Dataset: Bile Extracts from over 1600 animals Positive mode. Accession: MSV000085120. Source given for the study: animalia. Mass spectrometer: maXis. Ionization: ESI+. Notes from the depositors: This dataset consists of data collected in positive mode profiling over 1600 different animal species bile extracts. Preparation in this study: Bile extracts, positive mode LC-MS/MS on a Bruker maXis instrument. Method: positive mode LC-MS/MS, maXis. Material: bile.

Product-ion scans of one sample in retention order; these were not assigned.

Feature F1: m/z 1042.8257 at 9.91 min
158.959:15 200.952:4 226.949:100 243.944:12 294.930:8 336.909:4 362.921:27 420.895:5 430.850:7 430.915:31 498.864:7 498.910:10 564.876:5 566.897:11 685.419:5 686.411:5 702.865:8 905.980:5

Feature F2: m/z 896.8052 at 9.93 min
134.996:13 158.958:14 176.066:8 200.950:17 216.924:41 218.928:16 226.947:100 227.961:11 294.937:19 352.895:21 354.904:13 362.923:33 420.866:20 420.894:24 430.902:16 488.859:10 556.864:8 624.830:10

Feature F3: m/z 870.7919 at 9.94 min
158.934:6 158.959:17 176.058:5 200.952:14 216.923:9 226.909:10 226.948:100 227.950:6 270.980:6 326.886:4 326.908:6 336.923:12 362.898:6 362.932:15 404.920:10 430.916:7 472.889:9 868.585:5

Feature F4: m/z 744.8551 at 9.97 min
135.004:9 158.959:7 200.888:5 200.948:100 216.923:5 226.951:60 260.961:5 268.955:5 270.961:15 336.909:23 337.026:5 338.962:6 362.923:4 368.888:4 404.918:8

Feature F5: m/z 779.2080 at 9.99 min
158.959:8 164.932:3 200.947:13 216.904:4 216.919:4 226.952:20 244.968:3 299.057:2 311.078:2 336.930:6 352.884:3 359.074:2 369.881:3 371.871:3 420.895:2 439.062:3 576.496:2 779.213:100

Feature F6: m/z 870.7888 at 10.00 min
158.946:13 158.963:18 200.924:9 200.949:9 226.949:100 227.948:11 243.937:11 260.931:9 270.945:7 270.984:20 294.918:9 336.905:7 362.927:28 394.897:11 430.885:10 430.941:8 462.878:9 868.630:6

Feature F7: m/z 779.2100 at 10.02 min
158.956:9 175.032:8 200.948:41 203.003:6 216.916:20 226.947:56 227.924:6 227.958:8 243.937:9 285.012:8 311.932:8 336.924:11 352.907:9 362.923:10 369.874:6 437.202:7 478.850:6 779.205:100

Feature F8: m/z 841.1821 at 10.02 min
158.960:7 200.952:7 226.949:100 294.933:12 336.928:5 362.924:27 430.917:18 839.182:24

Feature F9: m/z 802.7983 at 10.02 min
158.962:11 200.950:26 216.922:6 218.915:8 226.950:100 227.958:8 256.966:5 270.974:16 294.920:5 294.945:8 326.887:5 328.904:6 336.923:6 362.929:17 378.892:6 394.886:6 430.916:5 498.910:6

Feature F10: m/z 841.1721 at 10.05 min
158.960:17 226.949:100 227.948:5 294.934:10 362.921:29 430.913:20 498.902:6 839.165:16 841.170:21

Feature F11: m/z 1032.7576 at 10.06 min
134.997:12 158.956:8 158.971:8 200.950:11 216.918:14 218.907:7 226.948:100 270.972:8 274.878:8 352.894:22 362.926:21 420.881:19 430.904:20 488.861:12 498.842:9 556.829:9 556.860:11 624.849:8

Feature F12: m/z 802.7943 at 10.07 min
158.958:16 200.952:18 216.915:8 226.948:100 227.951:13 258.906:6 270.958:9 270.970:10 294.941:6 325.043:5 326.898:9 328.895:7 336.932:8 362.929:5 420.875:5 430.916:13 530.872:5 591.544:5

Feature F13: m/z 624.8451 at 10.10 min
158.958:37 200.950:17 216.918:38 218.920:8 226.949:55 311.003:5 311.293:12 340.346:6 352.899:7 362.920:5 393.960:11 475.993:7 539.966:5 540.004:13 558.011:5 621.904:9 622.029:100 623.016:18

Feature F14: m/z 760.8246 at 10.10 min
134.996:5 158.959:27 175.033:5 184.057:12 200.955:6 216.920:47 218.915:25 226.948:100 227.942:5 270.967:7 286.936:5 286.977:6 294.944:10 336.932:6 352.899:12 354.893:8 420.879:7 422.941:5

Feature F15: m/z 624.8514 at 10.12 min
158.962:42 162.047:6 176.059:6 200.953:17 216.920:48 218.902:17 226.950:79 304.942:5 311.291:8 340.354:7 352.886:7 354.893:5 539.928:8 539.960:6 540.010:11 558.030:7 622.022:100 623.029:20

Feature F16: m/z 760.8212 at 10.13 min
148.988:4 158.926:6 158.962:28 184.070:4 200.953:14 216.923:34 218.923:6 226.907:7 226.949:100 227.956:4 270.973:11 294.939:10 336.934:5 338.964:5 352.890:26 354.893:9 362.919:10 421.901:6

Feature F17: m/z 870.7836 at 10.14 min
158.961:11 200.947:10 216.925:8 226.948:100 227.945:7 268.965:6 270.978:6 294.934:8 324.903:6 326.897:11 336.929:8 338.957:5 362.924:17 394.872:5 430.880:7 430.914:13 498.899:5 600.780:5

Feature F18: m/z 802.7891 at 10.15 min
158.960:22 200.944:8 216.901:5 218.913:5 226.949:100 264.259:5 270.944:7 270.978:13 294.940:10 326.902:5 352.888:6 362.923:12 394.883:10 420.887:6 430.881:5 430.908:5 472.907:7

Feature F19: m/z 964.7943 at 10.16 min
158.962:38 200.924:9 200.946:12 216.917:27 218.920:16 226.915:9 226.949:100 227.948:12 270.979:9 294.951:10 352.903:29 354.896:10 362.923:12 420.877:22 422.863:9 422.894:9 430.910:23 624.859:7

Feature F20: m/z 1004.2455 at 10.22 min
158.961:4 167.054:1 200.949:3 226.918:2 226.950:12 270.982:3 294.932:2 336.923:3 357.055:2 362.918:6 371.111:2 404.913:2 430.912:7 472.900:2 498.893:2 530.855:2 598.841:2 1004.247:100

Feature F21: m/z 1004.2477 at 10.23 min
158.960:6 200.950:2 216.922:2 226.889:1 226.948:16 270.980:2 294.934:2 299.057:2 336.930:2 355.069:3 362.923:9 378.911:2 404.909:2 430.911:4 472.904:2 498.896:2 566.880:3 1004.248:100

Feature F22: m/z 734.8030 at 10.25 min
120.983:6 135.002:22 158.963:55 184.068:8 190.913:7 200.952:19 216.920:15 226.900:8 226.950:100 243.931:8 260.944:8 270.981:17 294.945:7 326.890:6 336.920:7 362.918:6 379.923:6 673.493:6

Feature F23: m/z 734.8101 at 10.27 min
132.988:5 135.000:10 158.963:38 176.061:5 200.949:19 226.950:100 227.944:4 258.918:8 270.979:9 329.996:4 362.926:10 392.886:5

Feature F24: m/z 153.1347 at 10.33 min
96.074:17 97.074:6 111.085:17 113.112:5 153.136:100

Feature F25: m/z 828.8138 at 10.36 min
158.960:21 200.946:11 216.918:58 218.916:21 226.891:6 226.951:100 227.948:5 294.930:10 295.942:6 336.918:5 352.845:5 352.895:29 362.927:15 406.947:5 420.881:12 422.881:12 430.288:5 430.919:8

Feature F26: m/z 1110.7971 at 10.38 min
158.960:31 216.914:8 226.949:100 294.932:8 336.934:14 362.925:60 430.826:10 430.912:51 431.911:8 472.895:7 498.888:25 566.824:7 566.889:31 634.812:11 634.898:8 702.857:20 770.870:9 838.820:8

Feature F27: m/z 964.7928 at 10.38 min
158.960:10 200.949:10 216.902:9 216.925:13 218.922:16 226.949:100 270.977:9 284.910:8 298.022:10 352.897:33 362.913:15 362.930:16 420.874:16 420.892:20 420.964:8 422.871:8 430.913:13 556.868:15

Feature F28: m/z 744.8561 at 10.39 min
135.000:19 158.961:17 175.030:5 200.917:6 200.950:100 201.957:6 202.988:5 216.932:8 226.951:36 243.935:5 252.871:5 268.942:11 269.989:6 270.970:25 271.979:6 336.927:30 338.979:5 404.906:6

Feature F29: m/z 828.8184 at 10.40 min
134.996:7 158.960:22 162.024:6 200.951:13 216.924:44 218.915:15 226.952:100 227.949:10 270.965:8 294.931:15 336.932:10 352.891:13 354.895:10 362.928:15 404.911:6 420.889:20 430.913:10 488.871:6

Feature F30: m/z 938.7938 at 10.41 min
135.000:9 158.965:22 200.948:26 226.948:100 227.952:8 243.946:6 268.947:7 270.981:17 294.938:9 336.931:13 362.928:29 404.917:6 430.891:13 430.925:9 540.887:7 566.810:7 566.872:8 692.844:6

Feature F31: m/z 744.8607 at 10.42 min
135.001:13 158.964:12 200.951:100 201.960:8 216.928:5 226.952:30 255.004:4 266.956:4 268.926:4 269.986:5 270.904:4 270.974:26 336.926:29 352.890:5 404.918:9 474.921:4

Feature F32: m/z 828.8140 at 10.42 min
132.977:10 158.964:30 200.953:15 216.922:41 218.915:24 226.916:19 226.949:100 270.975:8 294.927:10 352.895:31 353.906:7 354.900:10 362.927:16 420.887:28 422.889:9 430.929:7 472.917:8 488.875:7

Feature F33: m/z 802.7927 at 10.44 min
134.984:4 158.963:25 184.079:7 200.949:23 201.055:4 202.991:6 226.951:100 243.939:4 270.970:15 294.933:9 336.927:7 338.930:5 362.925:16 392.888:6 394.882:6 430.917:12 448.919:4 596.867:4

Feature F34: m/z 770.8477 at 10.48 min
158.960:15 226.950:100 227.951:4 362.923:14 430.912:8

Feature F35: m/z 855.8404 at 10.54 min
134.999:5 158.962:12 216.918:8 226.950:100 242.943:10 243.940:11 270.983:6 311.934:9 362.923:17 378.918:6 379.914:6 394.896:5 430.915:11 447.893:5 448.915:5 853.158:7 853.225:28 854.228:22

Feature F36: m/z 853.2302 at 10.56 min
134.995:4 158.966:18 200.946:5 216.907:4 226.950:54 243.947:8 270.981:6 294.941:8 310.906:5 310.977:5 312.032:6 325.204:4 362.909:10 378.910:6 430.913:6 447.901:10 453.015:5 853.224:100

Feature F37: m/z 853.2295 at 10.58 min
158.963:19 176.048:9 200.947:19 216.921:6 226.951:68 227.956:6 243.935:8 244.974:5 252.881:6 270.966:10 294.938:8 299.050:6 310.931:7 311.922:7 312.044:7 362.928:5 379.912:7 853.230:100

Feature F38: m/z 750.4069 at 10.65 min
134.998:6 200.953:6 216.923:6 226.950:14 693.358:4 709.381:100 710.270:5 710.376:41 711.375:50 712.387:17

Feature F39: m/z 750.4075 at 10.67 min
135.001:7 158.962:7 216.922:8 226.950:14 270.972:6 693.348:4 709.235:5 709.379:100 710.263:4 710.385:58 711.382:52 712.385:15 750.417:5

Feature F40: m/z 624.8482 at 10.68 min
134.998:8 158.962:26 185.003:5 200.947:14 216.922:54 218.923:13 226.849:5 226.952:79 227.955:7 270.969:5 352.891:5 455.994:9 477.976:7 539.943:8 540.008:16 621.931:10 622.032:100 623.025:21

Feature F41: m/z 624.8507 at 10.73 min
158.958:33 200.928:8 200.951:12 216.921:26 218.922:12 226.947:61 311.304:6 331.945:5 340.359:8 413.977:6 476.000:7 477.983:7 539.997:8 558.034:7 621.875:6 622.029:100 622.986:11 623.032:14

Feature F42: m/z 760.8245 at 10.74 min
134.999:6 158.962:12 184.073:15 200.946:15 216.922:37 218.915:11 226.949:100 227.954:5 270.970:6 286.936:5 294.939:8 336.914:8 352.892:14 354.896:10 362.918:6 421.898:5 422.886:5 673.478:6

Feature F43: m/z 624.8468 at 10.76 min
134.997:6 158.963:31 200.948:17 216.920:54 218.915:9 226.952:66 311.297:5 331.950:5 332.929:5 340.345:4 415.976:5 456.010:5 540.007:28 558.010:11 621.927:4 622.030:100 622.974:6 623.038:18

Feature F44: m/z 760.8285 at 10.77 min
134.998:6 158.959:17 162.046:5 200.950:15 216.918:51 218.922:12 226.950:100 227.949:7 244.003:5 270.929:5 270.973:6 294.940:6 336.932:8 352.898:11 362.929:8 420.886:10 447.824:4 478.850:4

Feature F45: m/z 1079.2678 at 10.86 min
226.948:25 270.973:5 362.918:5 430.915:4 1077.269:100 1079.269:92

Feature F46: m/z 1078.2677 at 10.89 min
158.964:12 216.921:6 226.867:4 226.905:8 226.950:42 270.975:7 362.926:18 373.080:6 404.910:6 430.920:15 437.193:7 462.870:5 462.927:6 464.868:5 498.903:11 530.863:6 566.894:5 1078.270:100

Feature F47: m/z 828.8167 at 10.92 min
158.961:18 200.866:6 200.957:9 216.922:49 218.923:12 226.949:100 270.981:12 285.006:7 294.914:6 294.936:14 336.927:8 352.893:12 362.917:14 420.884:15 422.972:5 430.895:6 437.197:6 488.881:7

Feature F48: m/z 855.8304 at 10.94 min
135.002:7 158.963:20 176.070:10 200.949:20 216.921:10 226.950:100 227.952:7 243.926:12 270.985:10 294.909:7 294.939:13 311.019:6 311.926:8 362.920:17 430.884:6 430.919:7 446.905:7 853.229:6

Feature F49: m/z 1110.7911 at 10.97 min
226.950:100 294.940:11 298.030:8 310.900:6 336.920:6 362.919:54 420.893:6 430.906:88 432.917:9 498.893:36 499.911:6 501.970:6 566.793:7 566.888:28 634.873:21 702.843:20 770.833:15 838.845:6

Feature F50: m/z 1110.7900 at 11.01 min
135.001:8 158.959:20 185.969:6 226.908:6 226.946:100 270.966:6 294.944:10 362.924:84 364.914:7 430.912:77 431.922:12 498.905:38 566.884:34 634.875:26 702.847:26 770.823:14 839.848:9 906.839:6

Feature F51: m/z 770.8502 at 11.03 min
158.961:16 226.949:100 227.952:5 294.931:5 362.924:15 430.885:4 430.912:5

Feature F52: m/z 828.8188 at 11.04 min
135.001:9 158.960:29 176.064:10 200.950:21 216.919:30 218.912:13 226.949:100 228.931:8 270.953:15 286.049:8 294.934:6 336.924:10 352.902:20 354.889:18 362.914:13 420.880:12 422.883:9 430.918:11

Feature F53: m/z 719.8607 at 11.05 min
134.998:20 158.961:24 175.033:8 176.066:15 200.947:16 226.948:100 242.933:15 243.936:19 244.968:12 310.930:9 311.000:8 312.036:8 313.049:6 314.992:5 362.923:8 379.897:7 380.935:7 540.893:5

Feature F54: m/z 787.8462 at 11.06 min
134.996:9 158.961:19 162.042:8 176.063:7 184.055:11 184.076:8 200.952:11 226.948:100 243.941:14 244.972:10 270.973:13 296.981:6 311.008:9 312.043:12 329.223:6 336.929:8 344.988:6 362.920:20

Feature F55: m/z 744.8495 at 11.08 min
134.998:39 158.958:13 162.033:5 200.949:100 201.009:6 216.915:5 226.948:31 268.939:11 269.993:6 270.974:65 299.039:5 336.922:32 338.972:6 340.941:5 404.906:9 472.871:10 474.906:5

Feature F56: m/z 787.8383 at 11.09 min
107.959:6 135.000:18 158.968:10 176.063:16 184.073:8 200.949:10 216.925:8 226.949:100 243.943:20 244.973:11 294.934:6 312.017:6 312.052:10 362.894:6 362.931:11 404.913:8 430.908:9 516.006:6

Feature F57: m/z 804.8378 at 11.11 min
158.958:18 184.068:4 226.878:4 226.899:7 226.949:100 228.952:6 258.911:6 270.984:5 294.930:11 362.846:6 362.928:29 430.828:5 430.865:5 430.915:17 464.905:5 566.888:5 770.826:5

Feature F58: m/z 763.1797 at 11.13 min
134.996:15 149.043:12 158.956:16 167.054:15 200.949:10 216.920:23 225.044:10 226.948:96 239.087:11 270.969:18 294.921:9 294.943:11 299.060:20 300.061:14 301.051:13 359.030:15 361.026:12 763.174:100

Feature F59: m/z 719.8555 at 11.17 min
134.014:6 158.964:23 175.029:9 176.058:10 200.944:14 216.922:7 226.947:100 242.935:5 243.939:29 244.949:7 244.976:15 270.976:8 294.929:8 310.891:6 312.030:8 313.028:5 313.056:5 314.039:6

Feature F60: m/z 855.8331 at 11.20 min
134.997:5 158.960:14 175.030:9 176.060:5 226.946:100 243.939:24 270.972:11 312.010:8 312.038:8 336.921:5 362.916:9 379.910:7 380.944:8 404.910:5 420.874:5 430.891:6 430.923:11 566.913:6

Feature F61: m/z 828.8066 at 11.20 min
134.997:19 158.959:26 176.078:6 200.947:13 216.923:40 226.890:9 226.948:100 270.980:11 294.934:9 352.900:14 354.897:16 362.900:13 362.928:14 420.838:7 420.877:9 422.026:8 422.888:8 430.911:9

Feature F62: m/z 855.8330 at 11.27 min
134.997:7 158.960:13 176.053:12 200.942:15 226.946:100 243.941:25 244.975:10 270.977:8 294.936:9 310.986:9 311.927:10 312.035:12 336.924:15 362.928:11 430.903:21 447.897:8 515.900:11 518.925:8

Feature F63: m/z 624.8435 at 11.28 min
134.998:10 158.959:26 200.939:6 216.925:15 218.916:11 226.946:34 269.993:5 311.290:6 351.966:7 352.894:5 393.958:6 455.981:5 475.984:6 540.006:20 621.934:17 622.026:100 622.986:9 623.033:10

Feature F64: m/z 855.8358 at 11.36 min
158.962:23 226.951:100 227.951:8 243.940:25 244.985:12 270.972:13 294.939:7 311.007:7 311.930:11 312.042:12 315.002:8 336.933:7 362.923:11 379.906:8 430.915:19 447.904:13 514.973:7 583.840:6

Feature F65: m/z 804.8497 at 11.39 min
158.962:11 200.958:7 226.882:7 226.950:100 227.955:16 294.934:27 312.051:8 330.946:5 362.819:6 362.917:43 406.954:8 430.911:27 447.897:8 463.195:7 498.904:14 566.849:7 702.873:6 770.848:7

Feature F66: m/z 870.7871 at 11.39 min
158.960:16 216.882:5 226.950:100 227.950:5 228.966:5 270.978:13 294.938:12 362.929:24 392.884:6 430.917:12 498.903:7

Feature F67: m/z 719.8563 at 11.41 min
135.000:17 158.965:32 162.048:6 176.062:11 200.950:10 226.951:100 227.944:6 243.942:20 244.973:14 270.974:9 308.955:7 311.000:10 312.033:11 312.969:9 336.930:9 362.931:6 378.902:6 379.905:7

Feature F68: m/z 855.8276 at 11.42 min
134.015:6 134.999:8 158.957:12 200.932:7 226.949:100 243.951:13 294.934:11 311.011:6 311.900:9 312.039:10 313.033:8 339.014:6 362.900:10 362.933:24 404.915:10 430.908:6 447.896:11 515.899:7

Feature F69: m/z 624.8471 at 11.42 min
134.991:10 158.943:11 158.962:14 200.956:8 216.923:41 226.952:35 243.941:7 267.936:6 270.934:6 283.973:6 475.992:12 477.987:7 539.974:11 540.013:14 541.013:7 621.908:10 622.029:100 623.029:21

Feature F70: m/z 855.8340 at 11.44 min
107.962:13 134.994:9 158.960:10 200.949:7 226.948:100 243.937:16 270.961:12 298.013:9 311.913:8 311.938:8 336.926:7 352.901:7 362.926:25 376.936:7 430.890:14 430.929:16 447.914:12 566.890:7

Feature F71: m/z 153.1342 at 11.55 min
96.072:6 98.080:7 111.087:11 125.108:5 153.135:100

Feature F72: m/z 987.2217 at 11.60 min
134.993:7 158.964:12 176.066:6 200.945:8 226.952:100 242.935:8 243.944:7 294.938:8 311.010:6 338.965:6 362.923:9 377.956:7 430.912:17 439.952:7 447.900:10 498.899:8 515.893:8 987.234:20

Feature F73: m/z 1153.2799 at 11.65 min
226.948:47 270.979:27 294.934:7 311.933:7 336.924:7 362.919:10 404.915:7 406.962:16 430.911:14 472.919:10 474.938:26 498.897:10 540.889:11 608.837:10 608.870:9 678.909:7 1151.289:100 1153.283:99

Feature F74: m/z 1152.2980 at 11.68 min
226.949:30 270.977:16 294.944:8 299.051:9 355.065:8 356.080:9 360.029:8 362.904:11 362.929:12 372.106:8 373.092:7 429.095:9 430.915:16 431.088:10 474.944:12 498.901:9 542.946:7 1152.290:100
